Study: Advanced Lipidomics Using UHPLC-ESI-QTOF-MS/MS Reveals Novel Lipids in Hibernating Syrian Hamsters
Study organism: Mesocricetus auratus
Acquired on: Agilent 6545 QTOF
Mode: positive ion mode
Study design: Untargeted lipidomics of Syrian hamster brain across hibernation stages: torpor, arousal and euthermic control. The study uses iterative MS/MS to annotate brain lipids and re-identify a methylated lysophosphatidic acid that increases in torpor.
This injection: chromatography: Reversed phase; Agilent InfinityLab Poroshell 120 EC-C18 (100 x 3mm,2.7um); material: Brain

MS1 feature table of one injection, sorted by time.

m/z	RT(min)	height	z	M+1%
654.373	3.74	6.8e2	-	-
242.211	3.74	5.8e2	-	-
371.101	3.75	1.2e3	-	-
223.064	3.75	7.4e2	-	-
445.119	3.75	5.1e2	-	-
496.420	3.77	1.4e3	-	-
540.446	3.78	1.1e3	-	-
327.300	3.78	7.3e2	-	-
175.119	3.78	5.0e2	-	-
463.387	3.78	4.5e2	-	-
485.395	3.78	4.5e2	-	-
381.310	3.78	6.3e2	-	-
760.511	3.78	5.1e2	-	-
415.361	3.78	4.5e2	-	-
788.542	3.79	1.4e3	-	-
564.364	3.79	6.9e2	-	-
151.096	3.79	6.4e2	-	-
865.527	3.80	4.6e2	-	-
541.451	3.80	6.0e2	-	-
389.396	3.80	5.2e2	-	-
497.423	3.81	5.5e2	-	-
425.367	3.81	5.0e2	-	-
678.470	3.81	1.1e3	-	-
888.521	3.82	4.5e2	-	-
564.361	3.82	4.7e2	-	-
294.206	3.82	4.6e2	-	-
443.345	3.82	4.4e2	-	-
772.546	3.83	4.9e2	-	-
489.368	3.83	4.8e2	-	-
477.404	3.85	1.6e3	1	43
441.333	3.85	1.2e3	-	-
310.310	3.85	1.1e3	-	-
419.351	3.85	7.6e2	-	-
401.342	3.86	9.8e2	-	-
442.337	3.86	8.8e2	-	-
341.397	3.86	5.0e2	-	-
828.534	3.87	1.4e3	1	41
760.512	3.87	6.8e2	-	-
539.405	3.87	6.7e2	-	-
377.328	3.87	6.0e2	-	-
500.380	3.87	5.8e2	-	-
872.549	3.87	4.9e2	-	-
786.526	3.88	1.1e3	1	56
433.331	3.88	7.6e2	-	-
668.389	3.88	5.3e2	-	-
532.367	3.88	5.1e2	-	-
538.386	3.88	5.0e2	-	-
439.319	3.88	6.7e2	-	-
906.569	3.88	6.4e2	-	-
467.332	3.89	1.5e3	-	-
399.324	3.89	1.4e3	-	-
549.425	3.89	9.2e2	-	-
575.421	3.89	8.3e2	-	-
581.397	3.89	5.2e2	-	-
510.295	3.89	5.0e2	-	-
846.512	3.90	6.2e2	-	-
774.531	3.90	4.9e2	-	-
426.372	3.90	7.4e2	-	-
580.397	3.90	5.7e2	-	-
398.363	3.90	5.5e2	-	-
488.311	3.91	9.6e2	1	42
891.577	3.91	5.1e2	-	-
810.577	3.91	1.3e3	1	28
427.387	3.91	4.5e2	-	-
270.243	3.92	6.5e2	-	-
594.412	3.92	6.0e2	-	-
109.102	3.92	5.7e2	-	-
459.344	3.92	5.1e2	-	-
226.180	3.93	1.7e3	-	-
193.159	3.93	9.2e2	-	-
198.185	3.93	9.0e2	-	-
175.148	3.93	8.1e2	-	-
424.283	3.93	7.2e2	-	-
266.173	3.93	6.0e2	-	-
209.153	3.93	5.7e2	-	-
211.169	3.93	8.7e2	-	-
181.159	3.93	7.0e2	-	-
866.531	3.93	4.9e2	-	-
140.126	3.93	4.7e2	-	-
772.544	3.93	4.6e2	-	-
846.546	3.94	1.3e3	1	60
864.524	3.94	7.8e2	-	-
250.178	3.94	7.7e2	-	-
889.561	3.94	5.9e2	-	-
163.148	3.94	5.4e2	-	-
554.425	3.94	5.3e2	-	-
882.616	3.94	9.0e2	1	48
221.174	3.94	6.3e2	-	-
870.510	3.94	5.1e2	-	-
833.534	3.94	4.7e2	-	-
794.581	3.95	1.1e3	-	-
513.420	3.95	6.2e2	-	-
184.170	3.95	6.0e2	-	-
367.281	3.95	9.7e2	-	-
865.525	3.96	4.4e2	-	-
340.393	3.96	1.1e3	-	-
702.535	3.96	5.2e2	-	-
826.520	3.96	5.0e2	-	-
872.561	3.98	1.1e3	1	47
876.592	3.98	5.5e2	-	-
